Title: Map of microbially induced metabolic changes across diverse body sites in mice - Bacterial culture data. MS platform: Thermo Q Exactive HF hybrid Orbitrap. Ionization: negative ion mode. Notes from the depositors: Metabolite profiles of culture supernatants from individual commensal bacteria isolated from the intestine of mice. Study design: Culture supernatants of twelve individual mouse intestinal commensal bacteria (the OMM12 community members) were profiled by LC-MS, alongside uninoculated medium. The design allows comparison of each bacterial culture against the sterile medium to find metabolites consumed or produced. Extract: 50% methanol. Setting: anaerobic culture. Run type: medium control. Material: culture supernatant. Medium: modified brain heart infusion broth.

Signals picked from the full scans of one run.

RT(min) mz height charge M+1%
5.54 87.023 8.4e4 - -
5.54 139.984 5.9e4 - -
5.54 271.129 1.4e4 - -
5.54 449.107 1.3e4 - -
5.55 393.102 7.4e4 1 16
5.55 199.021 4.8e4 - -
5.55 526.232 2.1e4 - -
5.55 87.001 1.8e4 - -
5.55 260.022 1.3e4 - -
5.55 566.280 1.2e4 - -
5.55 115.020 1.1e4 - -
5.55 287.087 1.1e4 - -
5.56 353.168 4.6e4 1 15
5.56 311.157 2.9e4 - -
5.56 270.145 2.6e4 - -
5.56 87.002 2.0e4 - -
5.56 385.150 1.6e4 - -
5.56 358.072 1.1e4 - -
5.57 174.040 4.6e4 - -
5.57 196.072 4.4e4 - -
5.57 423.233 3.9e4 - -
5.57 331.186 3.8e4 - -
5.57 503.212 3.1e4 - -
5.57 328.186 2.5e4 - -
5.57 388.171 1.8e4 - -
5.57 279.147 1.7e4 - -
5.57 366.090 1.6e4 - -
5.57 386.155 1.5e4 - -
5.57 311.048 1.3e4 - -
5.57 299.098 1.1e4 - -
5.57 252.056 1.1e4 - -
5.57 324.080 1.0e4 - -
5.58 105.019 9.7e4 - -
5.58 227.936 6.9e4 - -
5.58 285.081 3.6e4 - -
5.58 146.959 2.9e4 - -
5.58 250.059 2.5e4 - -
5.58 194.996 1.6e4 - -
5.58 269.075 1.3e4 - -
5.58 296.064 1.0e4 - -
5.58 233.941 1.0e4 - -
5.59 318.959 6.8e4 1 7
5.59 278.944 5.4e4 - -
5.59 190.949 3.4e4 - -
5.59 185.844 3.0e4 - -
5.59 441.233 2.0e4 - -
5.59 199.010 1.6e4 - -
5.59 375.139 1.6e4 - -
5.59 430.254 1.5e4 - -
5.59 427.254 1.2e4 - -
5.59 153.017 1.2e4 - -
5.59 230.959 1.2e4 - -
5.59 209.911 1.0e4 - -
5.60 159.866 1.3e4 - -
5.62 83.025 4.6e4 - -
5.62 329.134 1.6e4 - -
5.63 146.964 3.8e4 - -
5.63 392.142 3.3e4 1 17
5.63 86.991 2.4e4 - -
5.63 87.015 2.3e4 - -
5.63 87.001 2.1e4 - -
5.63 320.954 2.1e4 - -
5.63 82.946 1.9e4 - -
5.63 215.016 1.6e4 - -
5.63 406.137 1.2e4 - -
5.63 374.990 1.2e4 - -
5.63 84.943 1.1e4 - -
5.64 128.932 1.1e5 - -
5.64 198.009 8.6e4 - -
5.64 307.003 5.8e4 - -
5.64 320.074 5.2e4 - -
5.64 316.958 4.3e4 - -
5.64 259.092 3.9e4 - -
5.64 373.113 2.1e4 - -
5.64 306.998 1.8e4 - -
5.64 110.035 1.7e4 - -
5.64 130.929 1.6e4 - -
5.64 384.946 1.5e4 - -
5.64 232.959 1.4e4 - -
5.64 275.951 1.4e4 - -
5.64 186.987 1.3e4 - -
5.64 355.160 1.2e4 - -
5.64 190.887 1.2e4 - -
5.64 230.943 1.1e4 - -
5.64 308.995 1.1e4 - -
5.65 342.165 1.0e5 1 15
5.65 86.993 9.6e4 - -
5.65 264.993 6.5e4 - -
5.65 226.799 4.6e4 - -
5.65 482.111 2.7e4 - -
5.65 87.012 2.5e4 - -
5.65 322.071 2.2e4 - -
5.65 390.124 2.2e4 - -
5.65 372.139 1.9e4 - -
5.65 386.946 1.6e4 - -
5.65 238.032 1.5e4 - -
5.65 320.100 1.4e4 - -
5.65 192.944 1.3e4 - -
5.65 295.923 1.2e4 - -
5.65 609.286 1.2e4 - -
5.65 86.792 1.1e4 - -
5.65 369.140 1.1e4 - -
5.66 190.017 4.5e4 - -
5.66 291.097 4.3e4 - -
5.66 227.077 2.2e4 - -
5.66 86.991 2.1e4 - -
5.66 315.093 1.6e4 - -
5.66 87.226 1.1e4 - -
5.67 456.208 3.2e4 - -
5.67 188.055 3.0e4 - -
5.67 87.014 2.5e4 - -
5.67 368.192 1.9e4 - -
5.67 207.912 1.8e4 - -
5.67 344.936 1.6e4 - -
5.67 414.197 1.5e4 - -
5.67 406.166 1.1e4 - -
5.67 112.040 1.1e4 - -
5.68 425.202 5.2e4 1 18
5.68 227.048 3.3e4 - -
5.68 425.239 3.0e4 - -
5.68 376.149 2.8e4 - -
5.68 342.935 2.7e4 - -
5.68 404.169 2.6e4 - -
5.68 453.208 2.4e4 - -
5.68 263.102 2.2e4 - -
5.68 87.003 2.0e4 - -
5.68 194.006 1.7e4 - -
5.68 231.941 1.1e4 - -
5.69 216.050 2.2e4 - -
5.69 273.144 1.1e4 - -
5.70 87.023 1.0e5 - -
5.70 257.113 2.6e4 - -
5.70 188.933 2.0e4 - -
5.70 87.015 1.9e4 - -
5.72 332.124 7.8e4 1 17
5.72 268.074 6.6e4 - -
5.72 440.101 4.3e4 1 20
5.72 173.056 3.6e4 - -
5.72 265.074 2.2e4 - -
5.72 87.004 1.7e4 - -
5.72 302.134 1.0e4 - -
5.73 328.150 9.7e4 1 13
5.73 217.047 4.8e4 - -
5.73 236.934 4.3e4 - -
5.73 87.002 1.8e4 - -
5.73 275.951 1.4e4 - -
5.73 302.925 1.3e4 - -
5.74 127.001 8.8e4 - -
5.74 266.087 6.0e4 1 10
5.74 227.076 2.4e4 - -
5.74 327.092 1.3e4 - -
5.75 155.999 3.1e4 - -
5.75 472.038 1.0e4 - -
5.76 162.066 2.5e4 - -
5.76 112.051 2.2e4 - -
5.76 204.050 1.9e4 - -
5.76 219.044 1.1e4 - -
5.76 101.980 1.1e4 - -
5.77 308.097 4.4e4 1 13
5.77 305.097 3.0e4 - -
5.77 344.057 1.9e4 - -
5.78 373.090 2.3e4 - -
5.78 254.012 1.7e4 - -
5.78 256.058 1.6e4 - -
5.78 92.929 1.5e4 - -
5.78 332.980 1.1e4 - -
5.79 86.993 8.1e4 - -
5.79 249.134 6.8e4 1 11
5.79 265.131 5.3e4 1 10
5.79 317.170 4.9e4 1 16
5.79 311.139 4.0e4 1 21
5.79 230.152 3.3e4 - -
5.79 411.233 3.3e4 - -
5.79 427.218 3.3e4 - -
5.79 515.236 2.9e4 - -
5.79 336.152 2.7e4 - -
5.79 331.079 2.4e4 - -
5.79 362.134 1.9e4 - -
5.79 407.139 1.8e4 - -
5.79 450.243 1.8e4 - -
5.79 481.298 1.7e4 - -
5.79 313.116 1.3e4 - -
5.79 355.126 1.3e4 - -
5.79 335.181 1.2e4 - -
5.79 374.210 1.0e4 - -
5.79 370.082 1.0e4 - -
5.81 87.024 5.9e4 - -
5.81 329.079 3.2e4 - -
5.81 261.108 3.1e4 - -
5.81 287.113 2.8e4 - -
5.81 514.260 2.6e4 - -
5.81 355.027 2.2e4 - -
5.81 273.108 1.8e4 - -
5.81 185.165 1.4e4 - -
5.81 468.244 1.3e4 - -
5.81 270.144 1.3e4 - -
5.81 371.089 1.2e4 - -
5.81 365.129 1.2e4 - -
5.81 357.024 1.2e4 - -
5.81 375.085 1.2e4 - -
